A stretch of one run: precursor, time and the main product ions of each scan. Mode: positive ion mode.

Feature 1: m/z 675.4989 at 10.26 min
184.068|7
284.260|2
311.285|1
313.293|1
335.209|8
336.214|2
391.236|4
392.236|2
534.375|2
575.416|1
653.423|5
653.754|6
654.089|3
654.451|3
672.472|9
673.377|2
673.478|12
675.498|100

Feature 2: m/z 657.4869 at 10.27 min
269.240|13
283.255|43
284.260|9
297.271|17
311.287|33
312.290|10
319.215|15
320.222|5
370.322|5
375.242|6
398.348|5
653.759|14
654.089|32
654.424|24
654.585|33
655.472|86
655.588|18
657.487|100

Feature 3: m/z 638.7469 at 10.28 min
226.944|3
255.225|6
283.256|25
284.261|3
297.274|2
311.286|13
449.317|2
635.138|2
635.405|3
638.746|100

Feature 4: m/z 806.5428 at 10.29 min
86.095|12
146.978|100
164.988|8
184.069|47
601.500|22
602.508|10
603.513|8
620.458|5
623.484|55
624.488|22
625.496|20
626.500|6
747.473|52
748.477|25
749.484|24
750.490|8
803.518|5
806.545|81

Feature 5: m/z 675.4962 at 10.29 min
184.068|5
335.209|9
336.211|2
341.297|2
342.295|1
391.234|7
392.239|2
653.429|4
653.757|4
654.088|2
671.922|2
672.372|1
672.420|2
672.471|1
672.772|1
673.407|2
673.481|13
675.497|100

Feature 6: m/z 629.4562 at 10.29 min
255.227|1
283.257|3
284.259|1
313.266|2
317.201|7
318.204|1
319.215|1
370.313|1
373.223|3
374.226|1
375.239|1
558.467|1
626.552|1
627.559|1
629.458|100

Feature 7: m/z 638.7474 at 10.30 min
226.946|2
255.227|2
283.254|19
284.246|2
311.285|12
624.146|2
635.405|2
638.747|100

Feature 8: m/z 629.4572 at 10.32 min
226.944|1
283.259|2
311.286|1
313.264|2
314.267|1
317.201|13
318.202|3
373.223|6
374.226|1
558.464|2
559.475|1
626.562|1
627.561|1
629.457|100

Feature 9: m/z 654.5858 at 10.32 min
255.227|6
269.242|23
270.244|6
283.256|100
284.261|14
297.273|46
298.273|8
311.285|60
312.291|15
317.202|8
319.214|31
339.279|7
370.320|12
371.325|9
373.217|7
375.236|8
398.357|14
654.584|57

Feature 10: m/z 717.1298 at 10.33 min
184.068|100
226.944|6
335.212|7
461.280|5
497.261|8
574.471|5
577.502|19
578.505|6
613.460|4
634.518|4
670.395|5
713.479|7
715.492|31
717.130|97

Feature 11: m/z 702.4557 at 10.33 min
146.976|5
184.069|53
226.946|12
312.289|6
335.209|6
359.207|6
362.918|3
391.235|5
415.238|6
495.423|4
517.402|6
641.394|3
682.669|3
698.964|8
699.354|3
699.495|89
700.498|50
702.452|100

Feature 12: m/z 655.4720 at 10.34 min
255.227|2
269.240|4
283.256|15
284.260|3
297.272|6
298.275|2
311.286|10
312.289|2
317.200|9
318.203|3
319.216|3
370.319|2
373.224|6
374.226|1
398.353|3
653.422|8
653.754|9
655.471|100

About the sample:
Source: Mus musculus
MS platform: impact
Preparation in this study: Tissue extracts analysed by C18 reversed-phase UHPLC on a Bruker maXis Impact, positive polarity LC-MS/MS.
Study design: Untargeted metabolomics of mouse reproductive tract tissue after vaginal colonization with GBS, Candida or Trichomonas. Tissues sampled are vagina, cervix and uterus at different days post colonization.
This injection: material: vagina; method: C18 RP-UHPLC positive maXis Impact; treatment: GBS colonization
Accession: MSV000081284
